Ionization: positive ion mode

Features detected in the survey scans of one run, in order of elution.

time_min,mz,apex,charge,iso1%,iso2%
1.44,152.061,1.4e1,-,-,-
1.45,104.059,3.7e1,-,-,-
1.45,189.045,2.7e1,-,-,-
1.45,102.059,1.3e1,-,-,-
1.45,348.080,5.6e1,-,-,-
1.47,320.157,2.9e1,-,-,-
1.47,664.118,2.7e1,-,-,-
1.47,115.042,1.7e1,-,-,-
1.48,364.067,1.1e1,-,-,-
1.48,155.012,1.0e1,-,-,-
1.49,453.006,2.1e1,-,-,-
1.49,431.047,1.6e1,-,-,-
1.49,228.055,1.5e1,-,-,-
1.49,145.052,9.1e0,-,-,-
1.50,451.001,5.7e1,-,-,-
1.50,141.023,5.3e1,-,-,-
1.50,187.030,3.2e1,-,-,-
1.51,175.027,5.7e1,-,-,-
1.51,148.068,3.7e1,-,-,-
1.51,277.036,3.4e1,-,-,-
1.51,116.073,1.1e1,-,-,-
1.52,147.036,5.4e1,-,-,-
1.52,104.113,3.2e1,-,-,-
1.52,437.009,1.5e1,-,-,-
1.54,104.109,3.9e1,-,-,-
1.54,406.155,2.9e1,-,-,-
1.54,589.079,2.3e1,-,-,-
1.54,382.091,1.6e1,-,-,-
1.54,338.600,1.2e1,-,-,-
1.56,229.162,3.8e1,-,-,-
1.56,363.553,1.7e1,-,-,-
1.56,128.959,9.1e0,-,-,-
1.56,115.046,9.7e0,-,-,-
1.56,586.154,8.1e0,-,-,-
1.57,113.972,2.2e1,-,-,-
1.57,297.095,8.1e0,-,-,-
1.58,263.028,1.3e1,-,-,-
1.59,130.975,1.7e1,-,-,-
1.59,155.004,1.7e1,-,-,-
1.59,365.126,1.6e1,-,-,-
